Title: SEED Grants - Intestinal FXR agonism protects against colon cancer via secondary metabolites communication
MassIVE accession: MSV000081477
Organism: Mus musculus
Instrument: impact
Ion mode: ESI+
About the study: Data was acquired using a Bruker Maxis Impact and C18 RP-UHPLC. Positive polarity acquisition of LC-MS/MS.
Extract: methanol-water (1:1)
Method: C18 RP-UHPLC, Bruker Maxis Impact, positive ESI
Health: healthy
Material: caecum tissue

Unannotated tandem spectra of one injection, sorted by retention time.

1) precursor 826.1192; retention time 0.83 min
188.0701 : 299
205.0970 : 76
622.0292 : 1000
623.0332 : 123

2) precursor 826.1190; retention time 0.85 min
188.0701 : 302
205.0970 : 81
622.0286 : 1000
623.0316 : 113

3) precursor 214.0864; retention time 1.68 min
115.0553 : 165
141.0701 : 552
151.0504 : 41
152.0512 : 53
153.0585 : 945
154.0606 : 199
166.0661 : 202
167.0743 : 282
168.0790 : 1000
169.0841 : 312
170.0597 : 100
180.0552 : 60
186.0858 : 85

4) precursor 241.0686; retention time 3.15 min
107.0487 : 1000
108.0520 : 129
117.0728 : 48
120.0573 : 40
123.0425 : 51
130.0646 : 41
134.0913 : 40
143.0589 : 46
147.0412 : 60
152.0340 : 54
152.0730 : 46
191.0840 : 74
193.0750 : 93
194.0822 : 83
195.0810 : 116
208.0995 : 55
233.0382 : 43

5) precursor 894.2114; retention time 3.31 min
348.0890 : 108
349.0908 : 47
374.0646 : 71
390.0438 : 107
391.0487 : 51
392.0594 : 92
408.0529 : 1000
409.0572 : 225
410.0583 : 64
552.0926 : 199
554.1070 : 43
570.1260 : 59
714.1517 : 42
732.1584 : 373
733.1581 : 117
734.1726 : 137
894.2106 : 521

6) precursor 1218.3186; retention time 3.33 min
390.0421 : 187
391.0464 : 82
408.0540 : 111
534.0822 : 144
535.0922 : 45
552.0935 : 222
553.0948 : 113
714.1485 : 1000
715.1508 : 366
716.1588 : 102
876.1989 : 453
877.2013 : 192
878.2082 : 90
1038.2532 : 225
1039.2570 : 70
1040.2747 : 50
1200.3011 : 69
1218.3188 : 510

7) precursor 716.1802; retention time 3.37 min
130.0860 : 110
147.0744 : 72
183.1512 : 72
185.1307 : 107
217.1353 : 72
217.1568 : 79
218.1171 : 81
262.1524 : 84
280.1105 : 76
286.0954 : 67
287.1396 : 90
324.1464 : 74
327.0980 : 76
348.0887 : 339
374.0660 : 346
375.0644 : 103
376.0694 : 76
378.0393 : 85
390.0420 : 214
392.0775 : 755
393.0804 : 109
408.0510 : 381
409.0596 : 112
410.0555 : 107
528.8498 : 88
536.1136 : 839
537.1174 : 211
538.1086 : 80
582.6720 : 67
627.7833 : 68
663.3400 : 76
698.1777 : 97
707.8242 : 70
713.2281 : 89
714.1386 : 153
716.1804 : 1000

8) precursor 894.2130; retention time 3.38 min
348.0851 : 149
349.0880 : 41
374.0675 : 66
390.0407 : 166
408.0533 : 1000
409.0569 : 173
410.0550 : 54
552.0952 : 227
553.0988 : 82
714.1464 : 146
715.1494 : 60
732.1574 : 81
876.2004 : 83
894.2097 : 296

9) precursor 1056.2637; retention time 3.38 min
390.0423 : 389
391.0461 : 76
408.0540 : 151
534.0848 : 268
535.0887 : 79
552.0974 : 257
553.1013 : 74
696.1353 : 54
714.1479 : 1000
715.1525 : 349
716.1496 : 125
876.2009 : 293
877.2088 : 140
878.2017 : 49
1038.2542 : 57
1039.2568 : 52
1056.2646 : 659

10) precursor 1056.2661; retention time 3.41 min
390.0435 : 453
391.0456 : 106
408.0526 : 145
534.0860 : 345
535.0890 : 43
536.0798 : 46
552.0978 : 211
553.0986 : 76
696.1331 : 64
714.1484 : 1000
715.1523 : 339
716.1462 : 77
732.1560 : 44
876.1976 : 355
877.2073 : 111
878.2047 : 56
1038.2621 : 64
1039.2528 : 48
1056.2622 : 549

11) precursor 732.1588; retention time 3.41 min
348.0861 : 327
349.0889 : 58
374.0659 : 136
390.0439 : 96
408.0529 : 1000
409.0558 : 238
410.0527 : 52
552.0932 : 46
732.1585 : 324

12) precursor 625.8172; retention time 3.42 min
187.1441 : 121
540.0034 : 80
541.0081 : 82
622.0281 : 267
623.0320 : 1000
624.0334 : 233

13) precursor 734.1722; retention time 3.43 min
348.0868 : 398
349.0910 : 75
374.0653 : 157
390.0427 : 161
408.0528 : 1000
409.0566 : 223
410.0530 : 73
552.0953 : 74
732.1563 : 167
734.1721 : 98

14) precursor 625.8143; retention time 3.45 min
393.9739 : 50
477.9886 : 48
478.9915 : 45
540.0078 : 67
541.0087 : 117
622.0291 : 294
623.0323 : 1000
624.0342 : 245

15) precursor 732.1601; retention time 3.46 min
348.0867 : 471
349.0908 : 96
374.0658 : 167
390.0417 : 97
408.0533 : 1000
409.0585 : 270
410.0545 : 50
552.0939 : 73
732.1588 : 334

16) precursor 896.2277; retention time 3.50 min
348.0905 : 83
374.0677 : 128
390.0434 : 824
391.0518 : 161
408.0524 : 301
409.0566 : 69
410.0603 : 46
534.0836 : 299
535.0912 : 118
536.0887 : 90
552.0989 : 239
553.1008 : 155
554.0964 : 48
696.1386 : 110
714.1462 : 1000
715.1480 : 304
716.1475 : 193
717.1494 : 61
877.2119 : 75
894.2078 : 232
896.2217 : 405

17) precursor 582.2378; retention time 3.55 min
197.1203 : 108
210.1274 : 136
211.1330 : 1000
212.1369 : 124

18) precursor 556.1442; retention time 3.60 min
348.0865 : 506
349.0906 : 82
374.0663 : 623
375.0687 : 128
392.0758 : 751
393.0791 : 173
554.1282 : 31
556.1445 : 1000

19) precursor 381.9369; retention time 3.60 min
120.0878 : 55
156.0493 : 57
191.0149 : 53
196.9715 : 50
207.0361 : 48
208.0424 : 114
210.0582 : 84
212.0176 : 50
220.0612 : 46
221.0653 : 87
222.9780 : 62
236.0372 : 68
236.9483 : 56
238.0011 : 95
240.0148 : 50
242.9581 : 113
243.9669 : 42
253.0398 : 74
254.0459 : 95
271.9853 : 475
272.9904 : 55
273.9830 : 53
286.0168 : 91
317.9929 : 1000
318.9935 : 96
381.9321 : 40

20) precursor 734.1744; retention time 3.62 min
348.0872 : 248
349.0879 : 48
374.0670 : 215
375.0668 : 55
390.0431 : 1000
391.0462 : 237
392.0414 : 84
408.0538 : 643
409.0558 : 181
410.0555 : 47
534.0870 : 170
535.0903 : 54
552.0936 : 205
553.0999 : 81
714.1474 : 57
732.1603 : 208
734.1733 : 361

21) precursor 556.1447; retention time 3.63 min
130.0874 : 41
180.1013 : 65
348.0847 : 493
349.0896 : 72
374.0653 : 946
375.0665 : 204
376.0742 : 92
390.0444 : 39
392.0774 : 565
393.0754 : 123
394.0753 : 44
434.0863 : 69
435.0869 : 43
494.1023 : 46
536.1164 : 65
536.2867 : 41
554.1299 : 192
556.1434 : 1000

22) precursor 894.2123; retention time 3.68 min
344.1411 : 49
348.0828 : 64
374.0676 : 68
390.0417 : 453
391.0426 : 72
408.0519 : 188
409.0615 : 47
534.0857 : 106
552.0961 : 1000
553.0992 : 306
554.0922 : 76
570.0972 : 77
696.1447 : 66
714.1461 : 604
715.1565 : 163
716.1557 : 95
876.2076 : 114
877.2045 : 64
878.2147 : 49
892.1983 : 117
894.2121 : 529

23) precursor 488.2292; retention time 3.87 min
182.0958 : 114
183.1024 : 1000
184.1053 : 151

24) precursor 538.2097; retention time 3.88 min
147.1113 : 40
182.0972 : 66
183.1027 : 1000
184.1066 : 131
348.0868 : 137
374.0669 : 148
392.0761 : 159

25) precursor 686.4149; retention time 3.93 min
130.0405 : 70
137.0943 : 79
138.0512 : 71
147.1079 : 72
167.0774 : 64
171.1115 : 69
187.1056 : 104
199.1056 : 70
233.1266 : 66
255.1281 : 77
256.1249 : 203
258.1395 : 68
261.1206 : 217
261.2119 : 76
305.1073 : 65
333.1068 : 66
357.2519 : 83
370.4016 : 67
387.1123 : 68
388.1133 : 81
408.0562 : 73
413.1346 : 75
444.2452 : 69
473.2667 : 133
476.0487 : 79
530.2264 : 66
551.7575 : 72
567.4858 : 73
587.7457 : 66
593.3209 : 75
622.0294 : 1000
623.0302 : 254
630.8759 : 69
637.2501 : 75
669.3876 : 66
679.0930 : 67

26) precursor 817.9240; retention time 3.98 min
129.1034 : 99
136.0719 : 115
175.0921 : 86
175.1200 : 84
187.1436 : 92
195.1129 : 124
200.1392 : 73
217.1329 : 90
245.1308 : 141
251.1057 : 76
267.1305 : 83
312.1521 : 92
314.1484 : 93
329.1713 : 146
329.1960 : 151
346.1807 : 109
409.2047 : 227
411.2179 : 101
415.1952 : 144
426.2359 : 1000
427.2401 : 294
428.2369 : 90
433.2081 : 80
459.2732 : 89
519.1002 : 85
528.2985 : 74
546.2935 : 103
580.2208 : 94
632.3658 : 95
645.3650 : 140
646.3605 : 76
786.3792 : 100
788.4077 : 90
789.0573 : 88
799.9351 : 74
809.9165 : 94

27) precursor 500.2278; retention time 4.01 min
196.1109 : 103
197.1175 : 1000
198.1225 : 161

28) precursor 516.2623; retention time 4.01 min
144.0796 : 50
149.0954 : 44
169.1323 : 46
185.1308 : 46
196.1090 : 51
197.1193 : 127
212.1066 : 65
213.1125 : 87
214.1156 : 41
224.1045 : 51
224.1284 : 66
226.1197 : 65
227.1296 : 1000
228.1317 : 166
230.1389 : 48
243.1429 : 42
292.0725 : 46
295.1794 : 49
324.0140 : 48
371.1409 : 45
382.2133 : 51
414.3687 : 46
473.2520 : 47
513.2606 : 145
514.2528 : 62

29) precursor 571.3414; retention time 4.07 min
196.1133 : 110
197.1176 : 1000
198.1224 : 148
411.2165 : 43
448.2442 : 51

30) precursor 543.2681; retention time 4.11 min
110.0705 : 73
112.0711 : 44
136.0785 : 55
177.0630 : 63
182.0986 : 85
183.1012 : 349
184.1064 : 95
195.1279 : 65
196.1068 : 53
224.1225 : 59
224.1564 : 46
225.1101 : 85
226.1172 : 40
253.1570 : 45
254.1383 : 1000
255.1407 : 125
369.0594 : 63
455.1409 : 49

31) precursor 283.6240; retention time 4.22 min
119.0722 : 51
196.1120 : 180
197.1188 : 1000
198.1222 : 151
210.1184 : 61
211.1313 : 149
212.1365 : 133
214.1191 : 42

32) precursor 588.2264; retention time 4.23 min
197.1181 : 71
210.1286 : 136
211.1332 : 1000
212.1386 : 195
462.2623 : 84
506.2481 : 66
507.2473 : 45

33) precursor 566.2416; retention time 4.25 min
210.1284 : 112
211.1336 : 1000
212.1363 : 144

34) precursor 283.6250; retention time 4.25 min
86.0153 : 77
97.0673 : 82
100.0224 : 67
106.0636 : 67
115.9777 : 68
118.0654 : 72
123.1162 : 56
129.0736 : 72
130.0766 : 71
132.0402 : 66
133.0336 : 57
135.1173 : 63
145.0055 : 85
145.0982 : 65
166.0755 : 55
169.1000 : 61
183.1131 : 81
192.0864 : 119
194.1005 : 74
195.1009 : 59
196.1125 : 82
197.0127 : 59
197.1182 : 1000
198.1229 : 161
198.2485 : 57
200.1217 : 58
205.1062 : 70
210.1283 : 86
211.1347 : 148
212.1370 : 77
220.8789 : 76
223.1200 : 59
239.0660 : 61
240.2670 : 61
245.9855 : 57
268.1033 : 64

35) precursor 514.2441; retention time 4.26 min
197.1177 : 143
210.1269 : 94
211.1337 : 1000
212.1375 : 126

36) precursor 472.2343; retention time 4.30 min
182.0962 : 126
183.1021 : 1000
184.1052 : 111

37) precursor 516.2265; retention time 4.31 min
100.1124 : 60
156.0757 : 45
157.1343 : 199
158.1371 : 47
183.1046 : 56
184.0852 : 94
185.1645 : 234
197.1179 : 122
210.0932 : 80
210.1250 : 64
211.0966 : 718
211.1337 : 1000
212.1008 : 186
212.1363 : 325
213.1057 : 49
227.1290 : 126
228.1355 : 61
253.1060 : 44
270.1819 : 114

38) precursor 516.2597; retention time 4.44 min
196.1112 : 46
197.1180 : 173
210.1272 : 108
211.0971 : 77
211.1340 : 1000
212.1373 : 193
516.2571 : 49

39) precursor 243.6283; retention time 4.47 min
181.0876 : 44
182.0964 : 153
183.1025 : 1000
184.1072 : 159
196.1098 : 83
197.1176 : 278
198.1220 : 72

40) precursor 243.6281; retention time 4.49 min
135.0685 : 59
167.0796 : 65
168.0800 : 46
175.0023 : 71
177.0812 : 55
179.0798 : 53
182.0949 : 196
183.1021 : 1000
184.1048 : 93
197.1171 : 391
198.1240 : 56
228.2311 : 59
